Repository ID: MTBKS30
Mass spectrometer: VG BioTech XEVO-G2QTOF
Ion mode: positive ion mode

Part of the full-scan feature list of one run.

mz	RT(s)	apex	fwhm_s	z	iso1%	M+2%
184.985	244	1.4e2	2	-	-	-
129.124	244	1.6e2	2	-	-	-
182.988	244	1.6e2	1	-	-	-
149.927	244	1.3e2	1	-	-	-
89.504	244	1.2e2	1	-	-	-
611.174	244	2.2e2	2	-	-	-
463.321	244	1.7e2	3	-	-	-
171.996	244	1.6e2	3	-	-	-
143.039	244	1.6e2	10	-	-	-
465.103	245	2.4e2	3	-	-	-
209.152	245	1.7e2	2	-	-	-
188.956	245	1.6e2	1	-	-	-
181.120	246	1.4e2	4	-	-	-
598.169	246	1.2e2	3	-	-	-
182.984	247	1.9e2	5	-	-	-
317.062	247	1.2e2	3	-	-	-
143.041	248	3.0e2	2	-	-	-
611.162	248	1.5e2	4	-	-	-
163.037	249	2.1e2	14	-	-	-
153.009	249	1.4e2	4	-	-	-
90.506	249	1.5e2	4	-	-	-
154.987	249	1.4e2	1	-	-	-
611.170	249	1.2e2	6	-	-	-
175.147	249	4.0e2	2	-	-	-
130.008	250	3.7e2	6	-	-	-
186.953	250	1.9e2	5	-	-	-
181.124	252	1.6e2	7	-	-	-
633.119	252	3.9e2	5	-	-	-
919.503	253	1.7e2	5	-	-	-
195.067	254	2.4e2	3	-	-	-
435.165	255	2.4e2	2	-	-	-
391.140	255	1.2e2	1	-	-	-
414.245	255	1.6e2	2	-	-	-
181.120	255	1.5e2	3	-	-	-
343.113	255	1.3e2	2	-	-	-
89.507	255	1.2e2	3	-	-	-
139.988	255	1.2e2	8	-	-	-
130.965	256	4.0e2	6	-	-	-
441.298	256	1.5e2	1	-	-	-
202.953	256	1.2e2	1	-	-	-
949.259	256	3.2e2	1	-	-	-
608.295	256	2.6e2	1	-	-	-
405.138	256	1.2e2	1	-	-	-
109.101	256	3.0e2	1	-	-	-
171.994	256	2.2e2	2	-	-	-
611.162	256	1.6e2	2	-	-	-
919.486	257	1.7e2	1	-	-	-
102.013	257	1.5e2	3	-	-	-
190.957	257	1.2e2	5	-	-	-
199.990	257	1.5e2	2	-	-	-
167.068	257	1.5e2	2	-	-	-
128.951	257	3.8e2	3	-	-	-
163.040	257	3.3e2	1	-	-	-
143.039	257	2.8e2	3	-	-	-
583.234	257	1.9e2	3	-	-	-
373.143	257	1.7e2	2	-	-	-
169.087	257	1.4e2	1	-	-	-
325.098	257	1.2e2	2	-	-	-
159.964	257	1.6e2	1	-	-	-
595.177	257	3.1e2	2	-	-	-
204.106	257	1.5e2	2	-	-	-
197.114	257	2.3e2	3	-	-	-
129.018	257	1.3e2	1	-	-	-
154.990	258	2.3e2	1	-	-	-
185.079	258	1.9e2	2	-	-	-
610.305	258	2.0e2	4	-	-	-
111.079	258	1.2e2	2	-	-	-
188.956	258	1.4e2	3	-	-	-
371.213	258	1.2e2	3	-	-	-
130.007	258	3.8e2	4	-	-	-
341.137	258	2.5e2	2	1	33	-
592.300	258	2.0e2	2	-	-	-
139.073	258	2.0e2	2	-	-	-
595.392	258	1.2e2	2	-	-	-
449.105	259	1.8e2	2	-	-	-
919.480	259	1.9e2	2	-	-	-
182.986	259	2.6e2	4	-	-	-
237.146	259	2.2e2	3	-	-	-
595.383	259	1.9e2	5	-	-	-
111.985	260	1.4e2	3	-	-	-
287.050	260	1.3e2	3	-	-	-
919.492	260	3.4e2	3	1	61	-
199.986	260	2.2e2	2	-	-	-
109.100	260	1.4e2	4	-	-	-
130.009	262	3.4e2	2	-	-	-
112.018	262	3.2e2	6	-	-	-
254.160	262	2.0e2	2	-	-	-
603.344	262	1.4e2	1	-	-	-
405.282	262	1.2e2	2	-	-	-
371.205	262	2.3e2	4	-	-	-
423.286	262	1.3e2	2	-	-	-
409.168	263	2.6e2	2	-	-	-
123.080	263	1.4e2	3	-	-	-
210.160	263	1.3e2	3	-	-	-
405.129	263	2.2e2	2	-	-	-
184.984	263	2.1e2	1	-	-	-
254.147	263	2.1e2	2	-	-	-
469.265	263	1.6e2	3	-	-	-
113.962	263	2.1e2	2	-	-	-
449.102	263	1.9e2	1	-	-	-
